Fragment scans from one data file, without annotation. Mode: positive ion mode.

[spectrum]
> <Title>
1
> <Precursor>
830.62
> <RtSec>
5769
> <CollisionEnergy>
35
|ProductMz|rel. int.|
|---:|---:|
|753.53|1.000|
|764.56|0.650|
|654.88|0.630|
|644.22|0.494|
|811.53|0.424|
|744.07|0.403|
|577.90|0.403|
|530.12|0.377|
|769.59|0.324|
|636.69|0.297|
|508.32|0.296|
|281.47|0.294|
|814.45|0.279|
|698.59|0.268|
|442.58|0.249|
|632.78|0.206|
|375.44|0.206|
|520.79|0.202|

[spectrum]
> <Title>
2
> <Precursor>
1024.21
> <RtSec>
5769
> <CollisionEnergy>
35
|ProductMz|rel. int.|
|---:|---:|
|1005.95|1.000|
|1009.95|0.282|
|962.13|0.159|
|843.10|0.153|
|811.47|0.133|
|1008.32|0.098|
|796.57|0.091|
|1006.61|0.087|
|593.80|0.075|
|942.05|0.060|
|890.24|0.053|
|931.97|0.052|
|755.62|0.050|
|685.36|0.048|
|951.21|0.048|
|558.00|0.045|
|862.36|0.039|
|751.45|0.038|

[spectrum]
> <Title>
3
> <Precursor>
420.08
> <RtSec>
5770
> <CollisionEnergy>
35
|ProductMz|rel. int.|
|---:|---:|
|402.27|1.000|
|274.65|0.660|
|401.28|0.417|
|148.94|0.355|
|403.30|0.298|
|299.19|0.257|
|330.01|0.249|
|345.21|0.234|
|231.16|0.174|
|293.78|0.163|
|359.30|0.162|
|362.77|0.159|
|303.48|0.147|
|292.39|0.144|
|400.05|0.138|
|361.29|0.120|
|126.95|0.117|
|346.15|0.117|

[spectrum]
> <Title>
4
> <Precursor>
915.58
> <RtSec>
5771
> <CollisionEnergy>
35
|ProductMz|rel. int.|
|---:|---:|
|695.17|1.000|
|688.49|0.716|
|575.40|0.398|
|460.41|0.379|
|870.54|0.376|
|753.63|0.296|
|828.95|0.296|
|803.53|0.293|
|689.71|0.271|
|791.85|0.269|
|841.97|0.242|
|751.80|0.236|
|485.32|0.200|
|785.72|0.179|
|804.48|0.164|
|823.34|0.147|
|851.31|0.146|
|752.73|0.146|

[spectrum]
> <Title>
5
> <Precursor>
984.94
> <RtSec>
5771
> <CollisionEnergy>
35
|ProductMz|rel. int.|
|---:|---:|
|900.86|1.000|
|871.96|0.431|
|834.16|0.368|
|816.61|0.285|
|588.44|0.249|
|923.36|0.217|
|918.43|0.199|
|895.27|0.147|
|815.99|0.139|
|694.76|0.134|
|796.39|0.123|
|589.58|0.120|
|703.65|0.114|
|817.64|0.108|
|866.28|0.096|
|622.27|0.095|
|903.81|0.080|
|473.45|0.075|

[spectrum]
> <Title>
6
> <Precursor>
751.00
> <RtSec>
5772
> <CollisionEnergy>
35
|ProductMz|rel. int.|
|---:|---:|
|665.67|1.000|
|485.26|0.581|
|565.53|0.581|
|732.95|0.546|
|475.39|0.533|
|661.51|0.497|
|738.86|0.475|
|468.32|0.345|
|508.39|0.336|
|467.32|0.306|
|731.20|0.284|
|622.15|0.267|
|733.81|0.212|
|440.40|0.192|
|353.16|0.176|
|354.31|0.164|
|371.27|0.140|
|734.57|0.126|

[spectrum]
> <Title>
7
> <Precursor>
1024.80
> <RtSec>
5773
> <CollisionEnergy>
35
|ProductMz|rel. int.|
|---:|---:|
|835.23|1.000|
|854.40|0.858|
|570.57|0.790|
|1011.60|0.692|
|1006.75|0.556|
|1004.35|0.543|
|811.51|0.500|
|698.40|0.491|
|835.90|0.486|
|1009.51|0.382|
|855.10|0.362|
|860.71|0.347|
|681.69|0.337|
|1005.88|0.328|
|777.43|0.304|
|815.59|0.296|
|795.48|0.268|
|901.13|0.253|

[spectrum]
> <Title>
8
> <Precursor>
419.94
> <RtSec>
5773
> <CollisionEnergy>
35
|ProductMz|rel. int.|
|---:|---:|
|401.20|1.000|
|402.41|0.586|
|293.14|0.385|
|345.03|0.373|
|362.93|0.370|
|403.22|0.326|
|274.67|0.301|
|359.77|0.175|
|376.05|0.156|
|419.95|0.156|
|346.47|0.146|
|356.33|0.139|
|360.67|0.139|
|377.88|0.136|
|326.26|0.134|
|380.15|0.128|
|409.45|0.123|
|305.52|0.121|

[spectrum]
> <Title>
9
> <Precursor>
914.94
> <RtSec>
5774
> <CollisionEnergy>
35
|ProductMz|rel. int.|
|---:|---:|
|688.57|1.000|
|829.70|0.448|
|803.57|0.374|
|575.33|0.354|
|896.56|0.329|
|751.61|0.280|
|695.09|0.278|
|689.62|0.247|
|796.10|0.247|
|797.94|0.244|
|806.71|0.226|
|753.13|0.207|
|852.23|0.206|
|355.21|0.202|
|890.53|0.200|
|837.37|0.175|
|895.59|0.175|
|748.12|0.171|

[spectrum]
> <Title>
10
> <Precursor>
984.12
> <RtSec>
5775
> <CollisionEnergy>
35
|ProductMz|rel. int.|
|---:|---:|
|965.76|1.000|
|968.28|0.976|
|914.37|0.906|
|972.32|0.800|
|920.65|0.768|
|756.83|0.590|
|730.60|0.480|
|840.87|0.465|
|783.19|0.378|
|474.83|0.371|
|900.72|0.363|
|691.63|0.344|
|741.62|0.277|
|693.54|0.248|
|345.42|0.224|
|855.39|0.211|
|588.39|0.209|
|440.49|0.197|

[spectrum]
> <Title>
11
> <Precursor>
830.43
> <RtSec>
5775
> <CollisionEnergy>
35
|ProductMz|rel. int.|
|---:|---:|
|818.18|1.000|
|705.21|0.684|
|743.89|0.528|
|640.13|0.485|
|684.17|0.469|
|751.56|0.431|
|571.18|0.294|
|815.53|0.279|
|818.79|0.265|
|811.36|0.248|
|570.56|0.245|
|693.23|0.190|
|619.48|0.180|
|812.48|0.180|
|484.67|0.175|
|564.43|0.163|
|649.51|0.159|
|665.09|0.129|

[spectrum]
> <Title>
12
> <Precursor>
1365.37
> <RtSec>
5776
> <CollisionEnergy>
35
|ProductMz|rel. int.|
|---:|---:|
|1065.49|1.000|
|1281.03|0.622|
|570.44|0.406|
|1252.59|0.365|
|815.49|0.272|
|1209.96|0.254|
|1210.64|0.232|
|1253.57|0.218|
|1228.85|0.214|
|1297.13|0.208|
|1190.85|0.197|
|1175.52|0.184|
|1204.00|0.169|
|1146.95|0.141|
|1042.65|0.129|
|1281.79|0.125|
|1011.71|0.123|
|1099.61|0.122|

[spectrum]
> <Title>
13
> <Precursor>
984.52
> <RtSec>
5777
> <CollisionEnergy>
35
|ProductMz|rel. int.|
|---:|---:|
|900.57|1.000|
|833.78|0.400|
|588.47|0.342|
|871.57|0.328|
|894.94|0.304|
|923.14|0.219|
|939.80|0.210|
|353.58|0.119|
|850.53|0.102|
|920.00|0.096|
|695.15|0.095|
|966.93|0.091|
|655.22|0.091|
|904.26|0.066|
|902.57|0.061|
|790.47|0.060|
|819.07|0.060|
|460.28|0.060|

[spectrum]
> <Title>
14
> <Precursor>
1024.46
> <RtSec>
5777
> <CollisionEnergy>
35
|ProductMz|rel. int.|
|---:|---:|
|1006.67|1.000|
|940.32|0.826|
|698.49|0.727|
|570.56|0.694|
|962.77|0.481|
|836.52|0.461|
|802.40|0.389|
|854.25|0.384|
|835.52|0.362|
|958.67|0.315|
|1011.67|0.309|
|901.06|0.302|
|811.59|0.301|
|840.35|0.299|
|409.12|0.295|
|932.42|0.260|
|912.86|0.254|
|638.40|0.250|

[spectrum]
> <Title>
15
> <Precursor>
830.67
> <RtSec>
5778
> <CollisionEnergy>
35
|ProductMz|rel. int.|
|---:|---:|
|744.53|1.000|
|819.48|0.760|
|812.12|0.688|
|743.72|0.553|
|570.39|0.492|
|759.80|0.342|
|758.59|0.334|
|818.47|0.333|
|631.41|0.324|
|765.96|0.268|
|560.84|0.244|
|812.94|0.203|
|563.11|0.188|
|769.95|0.186|
|545.47|0.186|
|524.90|0.172|
|571.55|0.134|
|700.54|0.126|

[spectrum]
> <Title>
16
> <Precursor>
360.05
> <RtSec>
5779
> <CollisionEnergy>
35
|ProductMz|rel. int.|
|---:|---:|
|342.13|1.000|
|243.96|0.665|
|300.11|0.506|
|316.07|0.425|
|341.20|0.366|
|301.92|0.319|
|318.00|0.299|
|261.95|0.283|
|359.80|0.249|
|285.42|0.235|
|233.78|0.232|
|343.16|0.231|
|287.41|0.222|
|185.84|0.186|
|270.14|0.174|
|299.28|0.160|
|288.77|0.144|
|350.63|0.143|

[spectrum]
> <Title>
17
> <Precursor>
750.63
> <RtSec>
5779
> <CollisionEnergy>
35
|ProductMz|rel. int.|
|---:|---:|
|665.49|1.000|
|739.01|0.976|
|565.56|0.597|
|485.46|0.578|
|661.43|0.541|
|738.35|0.494|
|475.45|0.485|
|733.26|0.445|
|734.01|0.345|
|622.11|0.324|
|467.17|0.273|
|732.42|0.261|
|353.21|0.251|
|666.20|0.207|
|468.32|0.186|
|656.75|0.173|
|449.97|0.163|
|422.20|0.154|

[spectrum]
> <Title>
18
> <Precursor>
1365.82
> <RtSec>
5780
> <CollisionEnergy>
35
|ProductMz|rel. int.|
|---:|---:|
|1065.75|1.000|
|1281.01|0.816|
|1297.22|0.540|
|1229.05|0.396|
|1282.05|0.381|
|570.46|0.291|
|1252.26|0.291|
|815.55|0.248|
|1042.63|0.244|
|1253.80|0.232|
|1252.96|0.228|
|1210.85|0.187|
|1043.64|0.183|
|1191.57|0.175|
|1146.72|0.173|
|1099.75|0.160|
|816.51|0.144|
|1174.98|0.130|

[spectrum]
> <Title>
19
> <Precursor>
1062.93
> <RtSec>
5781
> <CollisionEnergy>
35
|ProductMz|rel. int.|
|---:|---:|
|698.05|1.000|
|653.59|0.804|
|698.76|0.625|
|970.66|0.282|
|635.56|0.184|
|946.39|0.167|
|834.06|0.157|
|1044.92|0.136|
|1044.17|0.132|
|839.92|0.125|
|654.74|0.111|
|742.64|0.109|
|914.65|0.107|
|792.11|0.094|
|748.13|0.089|
|812.67|0.085|
|644.20|0.085|
|842.93|0.080|

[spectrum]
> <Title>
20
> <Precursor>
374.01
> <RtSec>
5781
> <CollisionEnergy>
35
|ProductMz|rel. int.|
|---:|---:|
|356.23|1.000|
|332.07|0.891|
|355.12|0.863|
|329.95|0.791|
|358.15|0.771|
|349.97|0.659|
|357.04|0.548|
|299.94|0.497|
|333.07|0.471|
|227.08|0.368|
|345.96|0.342|
|246.92|0.306|
|350.92|0.293|
|216.05|0.293|
|314.14|0.289|
|316.03|0.282|
|359.23|0.275|
|362.37|0.272|

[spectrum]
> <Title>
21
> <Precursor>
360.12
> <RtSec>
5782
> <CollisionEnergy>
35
|ProductMz|rel. int.|
|---:|---:|
|342.10|1.000|
|359.76|0.299|
|299.94|0.276|
|341.26|0.221|
|317.76|0.196|
|244.15|0.181|
|318.98|0.174|
|315.95|0.171|
|298.73|0.143|
|353.74|0.142|
|304.30|0.122|
|343.19|0.122|
|336.88|0.116|
|302.05|0.115|
|288.11|0.098|
|239.50|0.097|
|270.09|0.090|
|285.80|0.086|

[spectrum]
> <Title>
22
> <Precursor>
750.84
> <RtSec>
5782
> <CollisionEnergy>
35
|ProductMz|rel. int.|
|---:|---:|
|665.64|1.000|
|738.64|0.669|
|475.36|0.643|
|485.31|0.609|
|733.41|0.387|
|734.13|0.382|
|661.49|0.364|
|565.61|0.337|
|622.18|0.321|
|467.21|0.291|
|468.25|0.290|
|353.13|0.279|
|354.14|0.261|
|739.40|0.256|
|450.30|0.239|
|440.29|0.225|
|732.45|0.185|
|508.67|0.169|

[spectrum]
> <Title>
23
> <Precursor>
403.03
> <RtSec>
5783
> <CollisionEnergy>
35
|ProductMz|rel. int.|
|---:|---:|
|384.47|1.000|
|385.17|0.901|
|267.18|0.677|
|286.03|0.251|
|358.02|0.201|
|347.29|0.197|
|262.75|0.193|
|288.26|0.188|
|359.52|0.168|
|261.93|0.167|
|388.24|0.166|
|386.18|0.156|
|244.01|0.142|
|343.15|0.140|
|346.13|0.134|
|248.98|0.130|
|266.15|0.129|
|342.25|0.125|

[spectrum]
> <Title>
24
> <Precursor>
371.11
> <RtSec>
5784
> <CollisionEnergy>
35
|ProductMz|rel. int.|
|---:|---:|
|353.31|1.000|
|355.20|0.755|
|224.03|0.163|
|354.45|0.157|
|371.11|0.119|
|225.12|0.115|
|352.24|0.103|
|327.21|0.094|
|311.35|0.085|
|254.14|0.081|
|328.99|0.081|
|243.00|0.080|
|284.24|0.074|
|361.75|0.074|
|343.07|0.067|
|312.95|0.067|
|298.22|0.066|
|288.99|0.065|

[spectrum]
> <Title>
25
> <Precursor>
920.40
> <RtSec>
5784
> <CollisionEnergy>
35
|ProductMz|rel. int.|
|---:|---:|
|859.37|1.000|
|866.61|0.510|
|902.84|0.499|
|800.60|0.355|
|904.62|0.337|
|702.93|0.329|
|759.31|0.311|
|764.43|0.271|
|763.61|0.270|
|690.37|0.243|
|581.33|0.236|
|766.55|0.235|
|748.82|0.222|
|516.81|0.219|
|758.68|0.161|
|752.63|0.155|
|688.83|0.153|
|701.99|0.153|

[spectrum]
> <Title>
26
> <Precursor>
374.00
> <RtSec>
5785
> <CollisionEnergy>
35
|ProductMz|rel. int.|
|---:|---:|
|356.20|1.000|
|355.07|0.728|
|300.13|0.577|
|329.98|0.506|
|358.26|0.412|
|357.21|0.411|
|314.10|0.352|
|246.11|0.300|
|350.89|0.281|
|317.97|0.277|
|373.92|0.238|
|313.07|0.220|
|359.25|0.193|
|332.99|0.185|
|315.99|0.183|
|364.85|0.176|
|171.01|0.164|
|303.37|0.163|

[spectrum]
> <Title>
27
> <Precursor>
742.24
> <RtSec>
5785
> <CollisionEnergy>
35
|ProductMz|rel. int.|
|---:|---:|
|730.57|1.000|
|726.16|0.365|
|726.84|0.028|
|724.56|0.024|

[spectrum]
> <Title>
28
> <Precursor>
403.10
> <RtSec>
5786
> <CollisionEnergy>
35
|ProductMz|rel. int.|
|---:|---:|
|385.16|1.000|
|267.02|0.393|
|384.31|0.161|
|261.96|0.118|
|249.26|0.110|
|347.11|0.106|
|285.98|0.078|
|265.06|0.069|
|358.16|0.063|
|266.13|0.063|
|230.17|0.060|
|243.99|0.058|
|342.92|0.055|
|245.14|0.050|
|329.72|0.048|
|344.81|0.046|
|362.86|0.046|
|283.06|0.045|

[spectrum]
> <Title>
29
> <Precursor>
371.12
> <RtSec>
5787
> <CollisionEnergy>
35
|ProductMz|rel. int.|
|---:|---:|
|355.08|1.000|
|353.26|0.482|
|225.09|0.083|
|351.75|0.081|
|235.11|0.073|
|310.84|0.073|
|352.65|0.069|
|298.55|0.059|
|243.03|0.052|
|347.62|0.048|
|309.25|0.046|
|213.97|0.046|
|371.01|0.043|
|326.91|0.041|
|334.43|0.038|
|330.00|0.036|
|213.09|0.035|
|223.86|0.035|

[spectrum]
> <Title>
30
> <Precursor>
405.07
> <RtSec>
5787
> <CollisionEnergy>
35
|ProductMz|rel. int.|
|---:|---:|
|387.18|1.000|
|386.13|0.218|
|230.98|0.183|
|286.91|0.114|
|349.07|0.082|
|267.13|0.055|
|344.18|0.050|
|332.16|0.043|
|396.01|0.041|
|381.79|0.038|
|268.21|0.035|
|316.07|0.034|
|345.35|0.034|
|219.21|0.033|
|360.27|0.032|
|276.08|0.032|
|314.95|0.031|
|342.39|0.029|

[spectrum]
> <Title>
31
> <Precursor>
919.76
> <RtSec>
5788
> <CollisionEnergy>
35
|ProductMz|rel. int.|
|---:|---:|
|901.45|1.000|
|851.81|0.686|
|905.68|0.544|
|695.13|0.510|
|676.83|0.477|
|796.66|0.443|
|701.63|0.399|
|774.08|0.352|
|641.86|0.328|
|907.69|0.308|
|818.99|0.302|
|596.38|0.296|
|575.65|0.226|
|849.69|0.198|
|879.15|0.193|
|383.99|0.175|
|675.45|0.156|
|904.64|0.137|

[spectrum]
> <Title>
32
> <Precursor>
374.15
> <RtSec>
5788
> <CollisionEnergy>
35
|ProductMz|rel. int.|
|---:|---:|
|356.17|1.000|
|330.00|0.507|
|350.93|0.408|
|300.05|0.350|
|216.03|0.325|
|357.21|0.297|
|313.72|0.252|
|298.21|0.248|
|358.98|0.214|
|329.31|0.210|
|316.08|0.204|
|333.15|0.190|
|358.06|0.179|
|285.65|0.148|
|246.97|0.147|
|293.89|0.147|
|304.08|0.145|
|318.08|0.145|

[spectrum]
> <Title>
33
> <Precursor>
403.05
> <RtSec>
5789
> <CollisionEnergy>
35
|ProductMz|rel. int.|
|---:|---:|
|385.20|1.000|
|267.17|0.456|
|386.58|0.292|
|347.15|0.290|
|266.16|0.284|
|384.22|0.283|
|286.15|0.217|
|388.47|0.165|
|244.32|0.153|
|264.93|0.142|
|379.60|0.142|
|283.09|0.132|
|361.18|0.126|
|358.90|0.117|
|357.92|0.116|
|281.23|0.111|
|254.88|0.108|
|330.54|0.106|

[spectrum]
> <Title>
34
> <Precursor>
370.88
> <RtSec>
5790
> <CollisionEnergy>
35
|ProductMz|rel. int.|
|---:|---:|
|352.14|1.000|
|353.23|0.604|
|223.97|0.412|
|355.18|0.168|
|326.15|0.168|
|308.21|0.110|
|241.99|0.100|
|310.28|0.097|
|328.28|0.096|
|327.14|0.080|
|217.86|0.077|
|361.69|0.071|
|224.82|0.070|
|329.12|0.065|
|259.97|0.062|
|240.10|0.056|
|212.07|0.051|
|371.06|0.045|

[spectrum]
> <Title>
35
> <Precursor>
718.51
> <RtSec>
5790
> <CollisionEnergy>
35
|ProductMz|rel. int.|
|---:|---:|
|575.44|1.000|
|625.93|0.419|
|467.23|0.375|
|705.59|0.360|
|701.23|0.311|
|460.29|0.295|
|574.79|0.278|
|468.36|0.262|
|702.84|0.256|
|698.31|0.253|
|655.03|0.244|
|704.76|0.240|
|353.27|0.213|
|651.63|0.206|
|577.72|0.205|
|700.06|0.205|
|707.08|0.199|
|597.60|0.182|

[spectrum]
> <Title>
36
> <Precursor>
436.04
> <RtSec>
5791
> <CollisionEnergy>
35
|ProductMz|rel. int.|
|---:|---:|
|418.35|1.000|
|426.72|0.746|
|323.85|0.636|
|417.30|0.616|
|377.24|0.529|
|304.28|0.492|
|298.22|0.402|
|419.28|0.358|
|299.13|0.341|
|362.09|0.312|
|427.63|0.303|
|344.31|0.273|
|390.48|0.266|
|288.00|0.252|
|394.44|0.241|
|376.19|0.240|
|429.90|0.229|
|375.38|0.226|

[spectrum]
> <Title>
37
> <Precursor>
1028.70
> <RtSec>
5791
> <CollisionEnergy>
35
|ProductMz|rel. int.|
|---:|---:|
|640.63|1.000|
|961.72|0.971|
|660.54|0.914|
|832.67|0.861|
|964.27|0.796|
|1010.83|0.796|
|1016.31|0.621|
|967.95|0.600|
|969.13|0.600|
|938.65|0.545|
|944.70|0.500|
|423.90|0.491|
|860.33|0.415|
|525.48|0.392|
|836.63|0.355|
|1015.22|0.351|
|854.69|0.339|
|940.80|0.320|

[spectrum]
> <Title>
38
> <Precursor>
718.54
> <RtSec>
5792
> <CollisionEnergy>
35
|ProductMz|rel. int.|
|---:|---:|
|575.54|1.000|
|626.11|0.520|
|460.44|0.344|
|703.11|0.317|
|485.37|0.298|
|660.88|0.274|
|353.33|0.271|
|467.22|0.262|
|655.13|0.260|
|700.32|0.242|
|468.27|0.227|
|651.59|0.218|
|577.82|0.217|
|675.57|0.211|
|705.28|0.207|
|706.24|0.199|
|707.15|0.193|
|698.77|0.160|

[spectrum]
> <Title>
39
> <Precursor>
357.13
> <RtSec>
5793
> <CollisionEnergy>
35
|ProductMz|rel. int.|
|---:|---:|
|286.88|1.000|
|339.14|0.463|
|269.03|0.445|
|297.09|0.217|
|284.82|0.213|
|285.83|0.171|
|312.58|0.147|
|296.42|0.122|
|270.98|0.120|
|357.10|0.104|
|266.83|0.102|
|298.02|0.097|
|347.97|0.092|
|333.87|0.085|
|315.48|0.084|
|316.17|0.083|
|340.18|0.082|
|341.36|0.074|

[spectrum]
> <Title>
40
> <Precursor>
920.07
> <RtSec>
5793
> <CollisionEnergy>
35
|ProductMz|rel. int.|
|---:|---:|
|903.69|1.000|
|857.02|0.700|
|695.70|0.533|
|796.19|0.529|
|689.62|0.467|
|901.53|0.458|
|853.24|0.402|
|834.35|0.385|
|609.39|0.363|
|474.53|0.342|
|720.63|0.296|
|512.39|0.267|
|421.31|0.263|
|590.04|0.259|
|701.75|0.251|
|403.31|0.222|
|486.24|0.206|
|567.04|0.204|

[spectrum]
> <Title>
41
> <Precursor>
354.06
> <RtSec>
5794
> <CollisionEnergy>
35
|ProductMz|rel. int.|
|---:|---:|
|336.11|1.000|
|335.45|0.684|
|337.12|0.650|
|264.13|0.472|
|283.21|0.440|
|282.00|0.375|
|293.68|0.261|
|294.39|0.208|
|310.34|0.191|
|354.04|0.183|
|284.06|0.162|
|209.17|0.160|
|312.20|0.151|
|341.09|0.145|
|296.20|0.140|
|313.13|0.140|
|271.15|0.138|
|330.97|0.117|

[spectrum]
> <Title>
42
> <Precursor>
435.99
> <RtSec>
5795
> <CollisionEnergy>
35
|ProductMz|rel. int.|
|---:|---:|
|418.29|1.000|
|417.29|0.567|
|426.89|0.428|
|288.16|0.256|
|304.28|0.237|
|263.32|0.210|
|348.06|0.202|
|376.66|0.184|
|299.14|0.175|
|275.03|0.170|
|345.84|0.169|
|316.75|0.169|
|394.84|0.167|
|262.01|0.166|
|289.76|0.166|
|323.92|0.164|
|317.99|0.159|
|219.11|0.142|

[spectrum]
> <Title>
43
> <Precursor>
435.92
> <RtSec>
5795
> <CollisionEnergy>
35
|ProductMz|rel. int.|
|---:|---:|
|418.32|1.000|
|417.09|0.821|
|426.69|0.817|
|299.25|0.536|
|288.20|0.410|
|394.21|0.396|
|347.98|0.374|
|345.95|0.347|
|379.29|0.332|
|423.27|0.328|
|331.72|0.305|
|317.26|0.285|
|298.26|0.284|
|304.25|0.271|
|373.12|0.240|
|375.09|0.233|
|219.17|0.227|
|435.69|0.207|

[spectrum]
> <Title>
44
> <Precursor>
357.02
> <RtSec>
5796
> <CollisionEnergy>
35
|ProductMz|rel. int.|
|---:|---:|
|286.89|1.000|
|339.13|0.408|
|268.97|0.382|
|338.29|0.317|
|296.22|0.259|
|285.00|0.151|
|285.94|0.140|
|297.01|0.127|
|187.07|0.120|
|356.96|0.112|
|340.23|0.111|
|347.68|0.100|
|268.06|0.086|
|271.17|0.083|
|341.06|0.074|
|219.13|0.073|
|314.88|0.069|
|171.00|0.069|

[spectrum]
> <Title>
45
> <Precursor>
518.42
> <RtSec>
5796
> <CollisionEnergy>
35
|ProductMz|rel. int.|
|---:|---:|
|500.03|1.000|
|454.17|0.352|
|462.14|0.147|
|456.12|0.084|
|442.14|0.079|
|458.19|0.074|
|322.38|0.068|
|475.59|0.058|
|471.53|0.048|
|501.35|0.041|
|446.97|0.041|
|382.11|0.031|
|383.25|0.026|
|326.04|0.025|
|476.76|0.023|
|353.90|0.022|
|508.55|0.022|
|459.42|0.021|

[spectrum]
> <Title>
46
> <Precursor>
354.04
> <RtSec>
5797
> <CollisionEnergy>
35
|ProductMz|rel. int.|
|---:|---:|
|335.26|1.000|
|283.24|0.899|
|336.28|0.774|
|337.22|0.445|
|339.00|0.391|
|311.78|0.357|
|263.93|0.327|
|312.95|0.302|
|148.82|0.274|
|191.03|0.266|
|293.61|0.255|
|172.91|0.197|
|292.35|0.186|
|176.89|0.186|
|294.28|0.177|
|281.92|0.175|
|330.81|0.166|
|295.28|0.149|

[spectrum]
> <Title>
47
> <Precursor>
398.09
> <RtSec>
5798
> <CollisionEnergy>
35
|ProductMz|rel. int.|
|---:|---:|
|379.38|1.000|
|305.28|0.310|
|380.39|0.241|
|323.41|0.189|
|338.22|0.135|
|381.20|0.125|
|306.40|0.105|
|383.03|0.087|
|373.74|0.070|
|355.97|0.059|
|334.32|0.036|
|354.38|0.034|
|356.93|0.034|
|337.30|0.032|
|374.87|0.027|
|310.04|0.027|
|339.28|0.027|
|341.20|0.024|

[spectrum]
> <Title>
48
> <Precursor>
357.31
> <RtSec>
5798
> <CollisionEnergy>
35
|ProductMz|rel. int.|
|---:|---:|
|287.01|1.000|
|268.87|0.443|
|284.95|0.418|
|339.11|0.400|
|297.09|0.397|
|286.13|0.323|
|340.07|0.192|
|266.96|0.185|
|314.69|0.180|
|270.89|0.146|
|341.12|0.146|
|316.08|0.118|
|283.25|0.115|
|114.86|0.111|
|296.41|0.108|
|333.62|0.100|
|312.49|0.099|
|244.06|0.085|

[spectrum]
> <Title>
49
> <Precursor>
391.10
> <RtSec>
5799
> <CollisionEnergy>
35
|ProductMz|rel. int.|
|---:|---:|
|373.25|1.000|
|148.82|0.752|
|372.40|0.541|
|346.85|0.366|
|318.86|0.338|
|279.07|0.303|
|262.93|0.292|
|348.93|0.257|
|374.34|0.240|
|333.24|0.238|
|334.50|0.228|
|208.80|0.203|
|191.07|0.171|
|367.59|0.171|
|347.89|0.170|
|289.21|0.168|
|261.27|0.166|
|233.26|0.163|

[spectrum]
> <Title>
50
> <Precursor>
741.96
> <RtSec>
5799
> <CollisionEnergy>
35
|ProductMz|rel. int.|
|---:|---:|
|730.35|1.000|
|725.99|0.390|
|721.76|0.059|
|723.67|0.044|
|731.49|0.039|
|666.90|0.029|
|660.66|0.024|
|675.52|0.023|
|732.56|0.023|

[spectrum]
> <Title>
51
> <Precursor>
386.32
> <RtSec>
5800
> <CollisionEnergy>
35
|ProductMz|rel. int.|
|---:|---:|
|368.25|1.000|
|250.00|0.856|
|249.00|0.499|
|326.00|0.261|
|329.18|0.249|
|369.10|0.204|
|270.21|0.161|
|312.56|0.159|
|342.02|0.140|
|313.88|0.133|
|227.99|0.116|
|310.28|0.116|
|297.97|0.107|
|330.18|0.106|
|118.89|0.093|
|311.60|0.087|
|340.98|0.085|
|252.08|0.083|

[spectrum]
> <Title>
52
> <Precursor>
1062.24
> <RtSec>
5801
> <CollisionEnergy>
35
|ProductMz|rel. int.|
|---:|---:|
|1044.27|1.000|
|636.64|0.550|
|889.95|0.522|
|1045.75|0.454|
|1047.50|0.421|
|909.28|0.416|
|730.67|0.392|
|988.60|0.355|
|894.12|0.354|
|998.22|0.326|
|754.86|0.322|
|940.65|0.272|
|831.31|0.259|
|863.62|0.226|
|760.09|0.223|
|876.59|0.196|
|708.58|0.183|
|907.31|0.179|

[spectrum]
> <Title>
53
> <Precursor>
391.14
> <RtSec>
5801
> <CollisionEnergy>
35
|ProductMz|rel. int.|
|---:|---:|
|148.83|1.000|
|373.26|0.901|
|346.76|0.468|
|390.85|0.328|
|278.86|0.317|
|349.95|0.258|
|263.20|0.258|
|372.52|0.245|
|375.91|0.242|
|244.96|0.206|
|374.17|0.190|
|328.38|0.188|
|330.46|0.184|
|322.98|0.179|
|277.13|0.166|
|167.01|0.164|
|331.20|0.164|
|333.11|0.160|

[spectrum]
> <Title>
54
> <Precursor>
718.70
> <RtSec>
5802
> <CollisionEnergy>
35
|ProductMz|rel. int.|
|---:|---:|
|575.39|1.000|
|625.91|0.405|
|467.34|0.368|
|705.94|0.312|
|485.00|0.288|
|460.55|0.267|
|709.77|0.260|
|651.79|0.238|
|468.39|0.236|
|353.32|0.226|
|675.86|0.224|
|702.87|0.210|
|660.90|0.192|
|596.68|0.191|
|603.39|0.181|
|445.87|0.178|
|354.41|0.178|
|703.87|0.151|

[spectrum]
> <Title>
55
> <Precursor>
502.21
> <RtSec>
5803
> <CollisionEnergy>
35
|ProductMz|rel. int.|
|---:|---:|
|483.98|1.000|
|438.03|0.185|
|343.81|0.084|
|326.08|0.080|
|381.99|0.076|
|290.01|0.073|
|412.08|0.056|
|249.73|0.052|
|366.04|0.048|
|276.14|0.046|
|426.04|0.041|
|302.18|0.038|
|320.07|0.032|
|461.17|0.028|
|263.99|0.027|
|485.21|0.026|
|347.86|0.023|
|319.38|0.022|

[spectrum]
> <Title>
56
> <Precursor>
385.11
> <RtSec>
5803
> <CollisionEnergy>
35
|ProductMz|rel. int.|
|---:|---:|
|249.13|1.000|
|367.23|0.360|
|366.61|0.204|
|118.93|0.107|
|231.13|0.088|
|385.10|0.071|
|367.94|0.056|
|295.18|0.032|
|313.66|0.027|
|214.29|0.027|
|327.58|0.026|
|269.09|0.026|
|341.08|0.026|
|342.16|0.024|
|191.04|0.023|
|361.94|0.022|
|331.48|0.021|
|321.31|0.021|

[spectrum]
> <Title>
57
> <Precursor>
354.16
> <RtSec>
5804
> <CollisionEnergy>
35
|ProductMz|rel. int.|
|---:|---:|
|336.03|1.000|
|337.08|0.489|
|294.02|0.323|
|344.95|0.321|
|264.00|0.236|
|313.12|0.211|
|283.31|0.177|
|311.83|0.141|
|191.12|0.134|
|330.86|0.132|
|285.00|0.132|
|209.12|0.116|
|310.18|0.108|
|298.02|0.096|
|339.10|0.093|
|279.83|0.079|
|296.01|0.075|
|334.88|0.074|

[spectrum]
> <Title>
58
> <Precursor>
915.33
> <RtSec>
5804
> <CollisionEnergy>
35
|ProductMz|rel. int.|
|---:|---:|
|688.51|1.000|
|852.23|0.635|
|791.40|0.560|
|803.67|0.521|
|694.92|0.502|
|828.94|0.496|
|902.88|0.398|
|753.51|0.359|
|575.38|0.344|
|751.76|0.315|
|485.12|0.289|
|870.32|0.236|
|695.61|0.234|
|841.57|0.209|
|460.33|0.205|
|345.26|0.187|
|890.39|0.181|
|802.97|0.171|

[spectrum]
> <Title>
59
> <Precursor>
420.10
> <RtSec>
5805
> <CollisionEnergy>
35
|ProductMz|rel. int.|
|---:|---:|
|402.21|1.000|
|274.74|0.681|
|403.13|0.519|
|401.15|0.460|
|292.73|0.429|
|363.24|0.314|
|148.82|0.204|
|126.80|0.204|
|316.95|0.158|
|347.90|0.152|
|376.09|0.138|
|310.07|0.133|
|405.91|0.117|
|407.07|0.114|
|364.17|0.113|
|300.94|0.113|
|377.38|0.112|
|302.13|0.111|

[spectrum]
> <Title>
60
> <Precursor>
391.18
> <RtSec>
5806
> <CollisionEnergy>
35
|ProductMz|rel. int.|
|---:|---:|
|148.91|1.000|
|373.23|0.636|
|390.79|0.341|
|279.01|0.321|
|166.80|0.305|
|333.60|0.203|
|347.31|0.161|
|331.07|0.136|
|346.46|0.136|
|367.69|0.134|
|260.24|0.123|
|382.65|0.118|
|273.18|0.117|
|350.08|0.114|
|270.34|0.113|
|374.13|0.107|
|349.21|0.105|
|241.13|0.104|
